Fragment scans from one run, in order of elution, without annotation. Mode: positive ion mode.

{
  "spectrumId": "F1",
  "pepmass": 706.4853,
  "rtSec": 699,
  "ions": [[365.1376, 0.30], [366.1404, 0.06], [380.2451, 0.03], [409.2682, 0.04], [438.2922, 0.05], [447.2926, 0.05], [467.3152, 0.04], [496.3323, 0.03], [505.3391, 0.03], [525.3539, 0.04], [563.3880, 0.03], [621.4238, 0.03], [679.4706, 0.03], [706.4838, 1.00]]
}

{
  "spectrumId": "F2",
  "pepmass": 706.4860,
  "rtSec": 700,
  "ions": [[365.1378, 0.24], [366.1405, 0.05], [380.2451, 0.04], [389.2505, 0.04], [409.2662, 0.04], [438.2884, 0.06], [447.2952, 0.05], [467.3123, 0.06], [496.3332, 0.04], [505.3336, 0.04], [525.3509, 0.04], [621.4255, 0.03], [679.4568, 0.06], [706.4855, 1.00]]
}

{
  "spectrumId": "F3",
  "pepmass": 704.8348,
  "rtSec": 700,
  "ions": [[365.1369, 1.00], [380.2494, 0.16], [409.2669, 0.23], [409.7706, 0.15], [438.2892, 0.30], [447.2964, 0.19], [467.3090, 0.28], [467.8154, 0.17], [496.3330, 0.26], [496.8310, 0.27], [505.3336, 0.21], [525.3489, 0.15], [621.4188, 0.21], [679.4662, 0.26]]
}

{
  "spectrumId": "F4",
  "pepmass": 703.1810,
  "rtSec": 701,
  "ions": [[117.0914, 0.37], [351.2270, 0.34], [365.1362, 1.00], [389.2567, 0.40], [409.2668, 0.57], [438.2875, 0.51], [438.7910, 0.39], [447.2969, 0.45], [467.3090, 0.45], [496.3315, 0.39], [505.3361, 0.40], [563.3826, 0.38], [621.4241, 0.41], [679.4645, 0.56]]
}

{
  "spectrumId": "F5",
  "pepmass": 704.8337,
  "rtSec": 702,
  "ions": [[365.1370, 1.00], [366.1423, 0.22], [380.2472, 0.32], [389.2509, 0.24], [409.7726, 0.30], [438.2851, 0.29], [438.7913, 0.23], [447.2949, 0.32], [467.3089, 0.31], [496.3289, 0.35], [496.8375, 0.21], [505.3397, 0.41], [621.4181, 0.27], [679.4698, 0.27]]
}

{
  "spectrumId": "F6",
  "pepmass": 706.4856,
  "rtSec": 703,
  "ions": [[365.1368, 0.12], [380.2477, 0.04], [389.2526, 0.03], [409.2708, 0.05], [438.2921, 0.05], [447.2952, 0.03], [467.3115, 0.05], [467.8138, 0.03], [496.3325, 0.04], [525.3529, 0.03], [563.3781, 0.04], [621.4212, 0.03], [679.4653, 0.05], [706.4854, 1.00]]
}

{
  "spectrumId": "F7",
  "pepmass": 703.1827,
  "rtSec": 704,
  "ions": [[117.0915, 0.60], [365.1366, 1.00], [380.2474, 0.52], [389.2491, 0.47], [409.2688, 0.91], [438.2855, 0.87], [447.2969, 0.69], [467.3111, 0.79], [467.8127, 0.63], [496.3341, 0.79], [505.3365, 0.63], [525.3533, 0.71], [621.4169, 0.66], [679.4656, 0.71]]
}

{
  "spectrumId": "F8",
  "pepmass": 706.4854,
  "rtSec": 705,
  "ions": [[365.1374, 0.08], [380.2453, 0.03], [389.2524, 0.03], [409.2682, 0.04], [438.2894, 0.05], [447.2973, 0.03], [467.3105, 0.04], [467.8131, 0.03], [496.3344, 0.04], [505.3355, 0.04], [525.3528, 0.04], [563.3811, 0.03], [679.4622, 0.04], [706.4853, 1.00]]
}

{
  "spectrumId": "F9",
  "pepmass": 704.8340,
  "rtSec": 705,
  "ions": [[365.1376, 1.00], [389.2529, 0.51], [409.2684, 0.57], [438.2885, 0.70], [438.7914, 0.42], [447.2942, 0.68], [467.3106, 0.74], [467.8137, 0.46], [496.3281, 0.45], [505.3375, 0.53], [525.3517, 0.42], [563.3761, 0.44], [621.4204, 0.43], [679.4606, 0.53]]
}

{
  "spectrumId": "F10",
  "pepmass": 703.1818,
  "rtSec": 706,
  "ions": [[365.1361, 0.89], [380.2484, 0.73], [389.2531, 0.73], [409.2684, 1.00], [438.2878, 0.83], [447.2946, 0.74], [467.3093, 0.86], [496.3310, 0.84], [496.8322, 0.63], [505.3353, 0.72], [525.3501, 0.61], [563.3765, 0.59], [621.4197, 0.72], [679.4605, 0.56]]
}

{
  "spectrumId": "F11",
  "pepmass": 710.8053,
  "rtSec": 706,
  "ions": [[365.1376, 0.34], [366.1410, 0.09], [706.4890, 0.05], [706.8198, 0.20], [707.1552, 1.00], [707.4869, 0.59], [707.8188, 0.28], [708.1562, 0.05], [710.8135, 0.04]]
}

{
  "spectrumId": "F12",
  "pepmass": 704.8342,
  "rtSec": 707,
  "ions": [[365.1376, 1.00], [380.2462, 0.55], [389.2535, 0.63], [409.2665, 0.74], [438.2897, 0.88], [447.2973, 0.74], [467.3087, 0.79], [467.8105, 0.50], [496.3318, 0.58], [505.3354, 0.63], [525.3551, 0.49], [563.3784, 0.55], [621.4232, 0.44], [679.4583, 0.60]]
}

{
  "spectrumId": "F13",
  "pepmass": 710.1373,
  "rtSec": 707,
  "ions": [[365.1363, 0.12], [706.1516, 0.11], [706.4850, 1.00], [706.8193, 0.89], [707.1552, 0.62], [707.4875, 0.21], [707.8230, 0.06]]
}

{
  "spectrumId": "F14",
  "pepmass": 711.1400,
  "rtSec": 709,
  "ions": [[307.1022, 0.07], [365.1390, 0.25], [366.1393, 0.16], [367.1447, 0.07], [447.2988, 0.06], [563.3807, 0.10], [621.4189, 0.09], [679.4602, 0.06], [680.4713, 0.06], [707.1531, 0.26], [707.4865, 1.00], [707.8262, 0.59], [708.1564, 0.16], [708.4924, 0.06]]
}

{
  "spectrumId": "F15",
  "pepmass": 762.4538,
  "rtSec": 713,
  "ions": [[706.1505, 1.00], [706.4817, 0.89], [706.8178, 0.67], [707.1561, 0.35], [707.4822, 0.11], [707.8233, 0.04]]
}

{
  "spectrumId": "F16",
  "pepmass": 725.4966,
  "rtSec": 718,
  "ions": [[117.0914, 0.04], [380.7434, 0.03], [389.2468, 0.07], [409.2674, 0.06], [438.2877, 0.10], [438.7864, 0.05], [447.2935, 0.03], [467.3103, 0.04], [467.8162, 0.04], [505.3342, 0.03], [525.3518, 0.03], [554.3745, 0.04], [621.4272, 0.04], [725.4989, 1.00]]
}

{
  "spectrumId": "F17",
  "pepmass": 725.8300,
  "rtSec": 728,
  "ions": [[380.2437, 0.01], [380.7505, 0.01], [389.2482, 0.01], [409.2617, 0.02], [438.2888, 0.02], [447.2928, 0.01], [467.3075, 0.01], [467.8089, 0.01], [496.3362, 0.02], [496.8239, 0.01], [505.3375, 0.01], [525.3497, 0.02], [679.4649, 0.01], [725.8297, 1.00]]
}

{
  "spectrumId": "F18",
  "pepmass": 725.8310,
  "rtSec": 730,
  "ions": [[157.1035, 0.01], [158.9651, 0.02], [200.9534, 0.01], [226.9519, 0.04], [252.8762, 0.03], [320.8652, 0.03], [388.8448, 0.02], [409.2640, 0.02], [438.2874, 0.03], [467.3048, 0.01], [612.4103, 0.02], [706.1482, 0.02], [706.4815, 0.02], [725.8303, 1.00]]
}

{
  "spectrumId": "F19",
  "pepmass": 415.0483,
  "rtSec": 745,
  "ions": [[105.0338, 0.33], [106.0378, 0.03], [149.0595, 1.00], [150.0639, 0.12], [150.9838, 0.12], [176.9980, 0.04], [195.0090, 0.08], [212.9844, 0.12], [220.9910, 0.04], [230.9944, 0.06], [239.0008, 0.18], [257.0137, 0.05], [265.0145, 0.09], [283.0248, 0.25]]
}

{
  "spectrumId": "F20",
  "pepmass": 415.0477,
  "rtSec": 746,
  "ions": [[105.0336, 0.28], [149.0593, 1.00], [150.0624, 0.09], [150.9829, 0.13], [168.9951, 0.04], [194.9753, 0.05], [195.0091, 0.10], [212.9849, 0.09], [220.9878, 0.04], [230.9976, 0.04], [238.9993, 0.19], [265.0158, 0.05], [283.0251, 0.23], [284.0287, 0.04]]
}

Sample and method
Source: Homo sapiens
MS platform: maXis
Preparation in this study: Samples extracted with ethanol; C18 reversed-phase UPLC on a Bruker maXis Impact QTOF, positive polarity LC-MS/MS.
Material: skin swab
Clinical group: healthy late preterm infant
Method: C18 RP-UPLC maXis Impact positive mode
